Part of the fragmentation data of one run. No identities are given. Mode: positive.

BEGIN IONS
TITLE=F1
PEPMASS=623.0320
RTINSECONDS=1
125.961 42
269.922 47
287.935 49
289.930 78
290.914 47
291.925 54
329.946 47
331.943 134
351.950 95
353.947 48
393.963 236
395.959 42
413.970 165
415.966 139
455.982 207
457.980 71
475.989 240
477.985 391
540.004 999
541.006 92
558.015 321
623.032 748
END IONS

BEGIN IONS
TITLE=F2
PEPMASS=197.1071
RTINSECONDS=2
70.025 441
72.042 105
72.898 66
98.026 414
98.941 132
100.043 106
106.974 55
114.917 52
116.954 95
124.082 616
124.990 129
126.011 58
126.050 67
132.929 171
141.109 140
150.943 224
153.040 205
154.047 999
155.058 69
155.946 53
169.109 300
197.106 307
END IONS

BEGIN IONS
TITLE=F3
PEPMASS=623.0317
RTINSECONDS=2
269.922 49
287.934 44
289.930 81
290.914 46
291.926 45
331.943 140
333.939 49
351.950 98
353.946 47
373.954 52
393.963 234
395.960 44
413.970 150
415.966 158
455.983 236
457.978 63
475.990 253
477.985 406
540.004 999
541.006 94
558.014 339
623.031 803
END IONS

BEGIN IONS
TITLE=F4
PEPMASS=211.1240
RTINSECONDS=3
70.026 610
72.006 85
86.060 205
98.026 533
104.979 156
111.994 90
114.059 325
116.982 175
122.993 326
127.057 88
132.979 117
134.995 275
137.043 99
138.099 733
153.040 166
154.047 999
155.050 85
155.128 155
161.013 80
183.126 345
194.095 131
211.124 884
END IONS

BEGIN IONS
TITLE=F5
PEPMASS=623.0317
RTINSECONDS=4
269.922 49
287.935 53
289.930 79
290.913 45
311.934 43
331.943 125
333.939 41
351.950 96
353.947 45
373.956 45
393.963 243
395.959 49
413.970 150
415.966 138
455.982 224
457.977 60
475.989 233
477.985 415
540.004 999
541.006 87
558.015 327
623.032 755
END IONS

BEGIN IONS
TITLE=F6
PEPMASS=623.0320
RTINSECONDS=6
269.921 46
287.934 53
289.929 81
290.914 49
291.925 52
329.946 45
331.942 150
333.939 42
351.950 91
353.946 52
373.955 49
393.962 250
413.970 165
415.967 148
455.983 242
457.978 70
475.989 257
477.985 429
540.004 999
541.006 96
558.015 356
623.032 780
END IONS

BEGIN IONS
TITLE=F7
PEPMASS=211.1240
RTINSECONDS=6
70.026 721
72.006 108
82.028 68
86.061 209
98.025 301
104.980 91
114.060 390
116.982 77
122.993 311
127.056 72
134.994 224
138.100 691
139.104 110
153.039 168
154.047 999
155.050 87
155.126 125
164.963 71
166.098 163
183.126 364
194.096 78
211.124 924
END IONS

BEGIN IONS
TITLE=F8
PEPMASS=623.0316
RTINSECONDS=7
269.922 54
287.933 45
289.929 72
290.914 42
329.947 42
331.944 123
351.950 99
353.945 52
373.955 46
393.962 242
395.959 40
413.970 150
415.966 143
455.983 194
457.978 68
475.989 229
477.985 397
478.980 40
540.004 999
541.006 86
558.014 338
623.032 763
END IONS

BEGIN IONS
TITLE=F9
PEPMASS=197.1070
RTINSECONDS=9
70.026 489
72.043 105
72.899 70
98.026 334
98.942 104
100.042 79
124.082 694
124.989 85
132.930 269
136.990 98
137.043 84
141.112 196
150.941 227
153.040 175
154.047 999
155.005 67
155.048 70
169.110 313
173.960 67
180.080 83
195.090 81
197.107 385
END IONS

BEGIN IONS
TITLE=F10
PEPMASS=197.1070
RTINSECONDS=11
70.027 331
72.042 124
72.899 68
98.026 336
98.942 184
100.043 85
111.994 65
124.082 396
124.989 47
125.084 51
132.930 228
141.111 76
150.942 250
153.040 147
154.048 999
155.052 53
155.946 53
169.108 229
177.011 47
180.079 65
195.089 57
197.106 286
END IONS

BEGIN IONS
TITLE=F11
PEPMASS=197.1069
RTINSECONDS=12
70.026 369
72.042 199
72.898 74
98.026 302
98.941 116
100.042 150
110.028 48
111.994 75
114.916 49
116.953 46
124.083 428
124.989 110
126.052 55
132.930 203
142.924 69
150.943 163
153.039 174
154.047 999
155.948 62
169.109 305
195.089 90
197.108 354
END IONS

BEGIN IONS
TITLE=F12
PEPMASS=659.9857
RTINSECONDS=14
80.910 69
90.941 60
104.959 176
158.939 83
164.005 82
172.955 208
177.003 57
186.973 144
191.055 999
200.017 80
207.033 76
219.064 179
226.933 115
230.921 184
240.948 405
244.937 130
246.933 53
254.885 60
254.967 212
268.983 61
341.054 85
657.318 52
END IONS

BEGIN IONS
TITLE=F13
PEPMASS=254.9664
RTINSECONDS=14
70.026 39
98.026 121
122.066 34
125.041 226
126.044 24
154.047 29
166.109 39
167.093 409
168.096 67
194.107 127
195.091 999
196.094 203
197.105 24
END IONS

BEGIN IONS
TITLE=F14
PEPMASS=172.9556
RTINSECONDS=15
70.026 147
81.020 35
84.045 29
94.031 25
95.036 31
96.046 42
106.032 55
107.036 79
115.055 21
118.989 22
123.038 31
124.046 44
125.048 63
134.032 535
135.035 999
136.036 92
152.044 60
153.047 176
171.040 71
END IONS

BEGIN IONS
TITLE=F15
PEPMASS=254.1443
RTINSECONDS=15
70.026 46
98.026 144
122.066 44
125.041 247
154.048 29
166.109 40
167.093 430
168.096 39
194.107 123
195.091 999
196.094 76
197.105 23
254.144 81
END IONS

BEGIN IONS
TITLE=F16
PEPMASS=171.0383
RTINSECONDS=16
79.017 22
94.030 31
96.047 25
106.032 59
123.037 28
124.045 77
134.031 999
135.035 169
152.044 183
153.047 25
END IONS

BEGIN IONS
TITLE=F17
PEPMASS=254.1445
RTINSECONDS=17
70.026 56
98.026 147
122.066 46
125.041 254
154.048 27
166.109 39
167.093 446
168.096 34
169.108 23
194.107 127
195.091 999
196.094 73
197.105 29
254.144 90
END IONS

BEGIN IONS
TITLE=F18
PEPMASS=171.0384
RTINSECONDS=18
79.017 24
80.013 24
81.020 22
94.031 27
106.032 61
123.037 28
124.046 78
134.031 999
135.035 146
152.044 163
153.048 28
END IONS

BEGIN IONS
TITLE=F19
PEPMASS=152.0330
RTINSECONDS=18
70.026 68
79.988 34
80.012 30
82.003 57
82.028 42
92.973 41
94.030 44
106.032 43
107.002 64
108.011 72
109.017 50
110.003 396
123.036 56
127.056 40
128.016 93
133.022 25
134.030 194
135.001 999
136.002 34
150.051 103
152.030 250
END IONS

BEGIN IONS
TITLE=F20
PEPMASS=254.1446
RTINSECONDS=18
70.026 67
97.042 22
98.026 195
110.039 44
122.066 57
125.041 305
154.047 32
166.109 42
167.093 504
168.096 41
169.108 24
194.107 126
195.091 999
196.094 83
197.105 23
254.144 86
END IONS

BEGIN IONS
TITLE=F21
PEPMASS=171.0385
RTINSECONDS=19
79.017 30
81.019 22
96.046 24
106.032 61
123.037 21
124.045 99
134.031 999
135.035 169
152.044 235
153.047 29
END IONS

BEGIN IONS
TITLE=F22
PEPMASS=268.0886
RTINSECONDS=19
84.045 22
98.026 26
110.039 70
119.004 43
120.050 28
136.033 999
137.035 60
141.038 102
164.093 20
165.077 104
183.090 82
210.103 80
211.087 426
212.091 29
END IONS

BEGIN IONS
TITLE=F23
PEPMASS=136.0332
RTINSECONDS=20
91.019 30
91.989 214
94.005 59
107.015 22
109.019 30
110.003 24
119.004 999
120.007 59
136.033 409
END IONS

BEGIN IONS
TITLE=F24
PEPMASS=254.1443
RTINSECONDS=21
70.026 42
97.042 20
98.026 133
122.066 39
125.041 238
154.047 21
166.109 45
167.093 448
168.096 34
194.107 154
195.091 999
196.094 73
197.105 21
254.144 94
END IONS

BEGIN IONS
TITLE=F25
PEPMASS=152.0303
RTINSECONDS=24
70.026 235
79.987 49
82.002 31
82.029 184
85.003 35
99.056 50
106.010 33
107.002 78
108.011 157
109.017 54
110.003 350
119.004 69
123.036 95
124.034 48
127.058 115
128.016 77
133.022 53
134.019 62
135.002 999
135.063 31
150.051 219
152.031 214
END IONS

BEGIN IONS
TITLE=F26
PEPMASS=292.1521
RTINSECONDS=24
84.044 343
85.003 217
107.017 712
108.021 75
112.044 156
113.003 128
119.018 131
120.050 158
129.073 99
135.039 113
136.047 999
137.050 98
141.075 91
146.033 303
163.062 134
169.073 256
174.031 80
202.101 310
247.126 331
275.123 799
276.127 102
292.151 109
END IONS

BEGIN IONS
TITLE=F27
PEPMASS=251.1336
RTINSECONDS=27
70.026 33
98.026 93
110.039 144
122.066 31
125.041 198
154.047 21
167.093 306
178.110 51
194.107 68
195.091 999
196.094 39
251.134 30
END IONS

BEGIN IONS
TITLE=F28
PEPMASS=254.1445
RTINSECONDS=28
70.026 45
98.026 138
122.066 36
125.041 247
154.047 32
167.093 338
168.097 28
169.109 35
194.106 53
195.091 999
196.095 76
197.106 45
254.144 69
END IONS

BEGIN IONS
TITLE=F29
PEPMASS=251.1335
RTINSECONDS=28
70.026 33
98.026 93
110.039 213
122.066 27
125.041 210
154.047 25
167.093 297
178.110 67
194.107 55
195.091 999
196.094 41
251.134 39
END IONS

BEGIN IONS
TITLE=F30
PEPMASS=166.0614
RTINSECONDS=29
70.026 20
77.001 53
79.017 55
91.019 106
93.035 70
95.015 23
102.013 23
103.021 942
104.025 53
105.012 24
118.035 27
119.042 23
120.050 999
121.054 51
END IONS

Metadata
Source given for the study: Skin microbe isolates
MS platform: impact HD
Material: culture extract of skin isolate
Extract: SPE HLB, 100% MeOH elution
Setting: human skin isolate
Medium: TSB
Title: Human Skin Microbiome Isolates
Tags: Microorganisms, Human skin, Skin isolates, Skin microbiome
